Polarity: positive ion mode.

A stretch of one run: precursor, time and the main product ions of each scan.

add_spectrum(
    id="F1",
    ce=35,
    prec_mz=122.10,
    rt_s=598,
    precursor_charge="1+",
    peak_list=[(104.04,100),(101.96,45),(81.48,5),(94.05,4),(93.07,2)]
)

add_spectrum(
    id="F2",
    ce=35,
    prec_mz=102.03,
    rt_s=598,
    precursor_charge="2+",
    peak_list=[(81.60,100),(59.99,13),(90.56,8),(59.03,5),(61.01,3)]
)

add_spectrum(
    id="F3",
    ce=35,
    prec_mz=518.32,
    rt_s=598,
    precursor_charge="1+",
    peak_list=[(184.07,100),(500.32,68),(501.23,4),(499.39,3),(444.66,3),(473.04,2)]
)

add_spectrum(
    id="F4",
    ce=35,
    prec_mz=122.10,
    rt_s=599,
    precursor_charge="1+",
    peak_list=[(101.96,100),(104.01,71),(81.47,9),(94.05,3),(101.16,3),(105.11,2)]
)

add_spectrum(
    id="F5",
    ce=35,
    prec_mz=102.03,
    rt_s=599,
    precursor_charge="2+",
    peak_list=[(81.42,100),(59.95,12),(90.45,8),(58.91,4),(60.99,2)]
)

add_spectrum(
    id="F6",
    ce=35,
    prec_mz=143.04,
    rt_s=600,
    peak_list=[(102.02,100),(125.06,14),(119.99,6),(98.02,5),(97.13,3),(124.02,2)]
)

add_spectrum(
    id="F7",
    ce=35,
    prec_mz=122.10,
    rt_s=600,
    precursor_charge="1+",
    peak_list=[(102.00,100),(104.07,77),(81.48,11),(101.15,3),(94.14,3),(93.00,2),(95.12,2)]
)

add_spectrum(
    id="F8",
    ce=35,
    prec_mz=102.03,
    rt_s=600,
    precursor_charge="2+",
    peak_list=[(81.54,100),(59.99,12),(90.52,8),(58.92,4),(60.96,2)]
)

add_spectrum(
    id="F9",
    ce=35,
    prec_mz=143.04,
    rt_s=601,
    peak_list=[(101.91,100),(124.99,14),(119.98,6),(98.04,5),(97.18,3),(124.08,2),(121.52,2)]
)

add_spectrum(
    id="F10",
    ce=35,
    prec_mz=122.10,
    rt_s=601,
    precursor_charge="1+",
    peak_list=[(104.04,100),(102.00,56),(81.49,7),(94.03,4),(93.02,3)]
)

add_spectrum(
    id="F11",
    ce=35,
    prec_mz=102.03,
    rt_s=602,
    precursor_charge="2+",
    peak_list=[(81.49,100),(60.00,11),(90.54,7),(58.98,4),(61.02,2)]
)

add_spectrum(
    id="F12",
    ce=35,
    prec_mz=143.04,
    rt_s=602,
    peak_list=[(102.03,100),(125.02,16),(119.98,7),(98.00,5),(97.12,4),(124.07,3),(121.55,2),(115.02,2)]
)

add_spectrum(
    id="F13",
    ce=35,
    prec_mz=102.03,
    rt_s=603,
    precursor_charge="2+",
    peak_list=[(81.47,100),(59.99,10),(90.45,6),(58.98,4),(61.02,2)]
)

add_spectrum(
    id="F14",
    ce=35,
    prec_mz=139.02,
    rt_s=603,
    peak_list=[(97.98,100),(121.07,70),(96.07,35),(111.04,32),(97.09,30),(95.06,19),(122.05,15),(120.03,11),(110.10,11),(80.99,10),(93.08,10),(99.04,6),(68.95,6),(118.73,6),(83.12,5),(111.99,5),(117.88,4),(109.14,3),(94.06,3),(122.98,3),(79.10,3),(82.15,2)]
)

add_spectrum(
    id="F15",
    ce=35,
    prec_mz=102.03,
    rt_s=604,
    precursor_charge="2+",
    peak_list=[(81.43,100),(59.98,11),(90.44,7),(58.98,4),(61.01,2)]
)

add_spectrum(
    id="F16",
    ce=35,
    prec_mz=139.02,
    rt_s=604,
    peak_list=[(98.00,100),(121.05,83),(111.04,42),(96.05,40),(97.14,35),(95.09,22),(120.04,17),(110.08,15),(93.04,14),(122.02,14),(81.06,10),(83.02,8),(118.33,7),(98.96,7),(69.05,6),(112.07,5),(94.10,4),(79.11,4),(119.04,3),(109.13,3),(82.03,2)]
)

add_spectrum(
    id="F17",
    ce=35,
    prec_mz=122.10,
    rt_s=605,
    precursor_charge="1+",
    peak_list=[(102.04,100),(104.02,82),(81.48,13),(101.38,4),(94.11,3),(95.15,3)]
)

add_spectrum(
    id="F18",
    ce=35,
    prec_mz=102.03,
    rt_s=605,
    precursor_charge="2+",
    peak_list=[(81.53,100),(59.98,12),(90.52,8),(58.99,4),(60.99,2)]
)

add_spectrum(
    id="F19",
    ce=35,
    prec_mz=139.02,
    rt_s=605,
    peak_list=[(121.06,100),(97.98,97),(111.06,44),(97.16,43),(96.08,36),(95.09,26),(110.09,16),(120.05,16),(93.17,13),(81.05,13),(122.03,12),(83.12,10),(117.79,7),(98.97,7),(112.10,6),(69.01,5),(79.05,5),(94.01,3),(118.50,3),(119.16,3),(82.10,3),(109.17,3),(56.96,2)]
)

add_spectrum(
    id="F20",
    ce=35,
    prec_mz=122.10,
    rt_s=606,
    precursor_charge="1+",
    peak_list=[(101.99,100),(104.06,83),(81.47,11),(94.10,3),(95.01,2)]
)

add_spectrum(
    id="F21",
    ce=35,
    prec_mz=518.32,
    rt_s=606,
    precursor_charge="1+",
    peak_list=[(500.29,100),(184.05,34),(501.29,9)]
)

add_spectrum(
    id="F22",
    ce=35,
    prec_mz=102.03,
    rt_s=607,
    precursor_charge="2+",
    peak_list=[(81.42,100),(59.97,10),(90.44,7),(58.97,4)]
)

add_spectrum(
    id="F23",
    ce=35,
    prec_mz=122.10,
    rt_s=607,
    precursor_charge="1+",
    peak_list=[(102.02,100),(104.03,87),(81.45,9),(101.27,5),(94.09,2),(95.02,2)]
)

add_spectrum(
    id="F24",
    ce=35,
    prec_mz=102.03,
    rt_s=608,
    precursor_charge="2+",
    peak_list=[(81.51,100),(59.99,12),(90.47,7),(59.03,4),(61.01,2)]
)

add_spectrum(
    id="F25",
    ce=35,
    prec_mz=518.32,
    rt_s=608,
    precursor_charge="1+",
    peak_list=[(500.31,100),(184.01,32),(501.24,7),(499.54,4)]
)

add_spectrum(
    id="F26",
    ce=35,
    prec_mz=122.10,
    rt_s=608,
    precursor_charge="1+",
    peak_list=[(104.04,100),(102.07,88),(81.47,10),(94.07,3),(95.08,3),(105.05,2),(93.05,2)]
)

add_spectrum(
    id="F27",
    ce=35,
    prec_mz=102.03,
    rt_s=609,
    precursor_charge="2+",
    peak_list=[(81.45,100),(59.96,12),(90.45,7),(58.95,4),(60.97,2)]
)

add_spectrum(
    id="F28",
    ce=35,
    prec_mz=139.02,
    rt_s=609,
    peak_list=[(97.96,100),(121.05,55),(96.08,36),(97.06,29),(111.05,27),(95.08,16),(120.29,16),(122.08,12),(110.10,10),(93.00,8),(112.05,8),(81.09,8),(99.05,6),(118.26,6),(83.05,5),(79.10,4),(68.97,4),(93.91,3),(82.35,3),(119.23,3),(74.14,2)]
)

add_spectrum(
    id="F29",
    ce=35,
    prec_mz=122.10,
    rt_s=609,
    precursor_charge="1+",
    peak_list=[(104.05,100),(102.02,69),(81.49,8),(94.02,4)]
)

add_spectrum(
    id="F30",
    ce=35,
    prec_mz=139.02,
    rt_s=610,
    peak_list=[(97.95,100),(121.04,67),(96.06,38),(111.05,31),(97.01,22),(95.10,19),(120.07,13),(121.98,13),(110.06,11),(93.08,10),(99.00,8),(81.04,8),(112.08,6),(83.00,6),(69.01,4),(117.78,4),(94.01,3),(118.54,3),(79.09,2),(119.25,2),(109.19,2),(74.13,2)]
)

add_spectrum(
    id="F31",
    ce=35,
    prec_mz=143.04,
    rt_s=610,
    peak_list=[(102.06,100),(125.04,18),(119.98,7),(98.00,6),(97.10,4),(126.05,3),(114.05,2),(124.08,2),(115.11,2)]
)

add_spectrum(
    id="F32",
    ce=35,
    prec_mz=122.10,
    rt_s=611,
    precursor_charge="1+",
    peak_list=[(102.00,100),(104.01,85),(81.46,10),(94.12,3),(105.01,2),(95.08,2)]
)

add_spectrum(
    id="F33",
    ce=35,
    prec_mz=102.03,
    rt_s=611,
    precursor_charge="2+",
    peak_list=[(81.44,100),(59.97,12),(90.48,8),(58.97,4),(61.01,2)]
)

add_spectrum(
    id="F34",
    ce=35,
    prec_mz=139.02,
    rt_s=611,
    peak_list=[(97.99,100),(121.08,90),(111.06,38),(96.05,36),(97.07,35),(95.05,24),(120.06,19),(110.05,14),(122.06,13),(93.08,12),(81.05,12),(118.32,8),(98.93,8),(83.05,8),(68.95,7),(112.15,6),(79.04,5),(94.00,4),(82.16,4),(118.99,3),(56.91,3),(109.08,3),(113.90,2),(117.33,2)]
)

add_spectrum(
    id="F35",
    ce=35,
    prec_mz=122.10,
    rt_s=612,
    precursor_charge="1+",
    peak_list=[(104.01,100),(102.01,66),(81.43,8),(94.01,4)]
)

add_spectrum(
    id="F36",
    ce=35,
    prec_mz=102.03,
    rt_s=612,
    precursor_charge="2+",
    peak_list=[(81.55,100),(59.98,14),(90.44,10),(58.98,5),(61.01,3),(84.10,2)]
)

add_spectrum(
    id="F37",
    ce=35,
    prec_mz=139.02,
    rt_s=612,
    peak_list=[(97.96,100),(121.07,75),(96.07,36),(111.04,35),(97.03,30),(95.07,19),(120.07,14),(110.09,14),(93.04,12),(122.07,11),(81.09,9),(83.04,7),(99.01,6),(112.07,6),(118.77,5),(117.90,5),(69.03,5),(78.99,4),(93.95,3),(74.06,2),(109.15,2)]
)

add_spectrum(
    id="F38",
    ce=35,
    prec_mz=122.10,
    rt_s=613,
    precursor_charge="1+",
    peak_list=[(104.02,100),(102.10,57),(81.52,6),(94.03,3),(93.12,2)]
)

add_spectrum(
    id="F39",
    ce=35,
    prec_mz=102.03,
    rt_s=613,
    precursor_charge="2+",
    peak_list=[(81.44,100),(59.98,12),(90.47,8),(58.91,4),(60.94,2)]
)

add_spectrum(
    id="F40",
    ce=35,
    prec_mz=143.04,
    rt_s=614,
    peak_list=[(101.93,100),(125.01,16),(119.95,6),(98.02,5),(97.19,3),(124.09,3)]
)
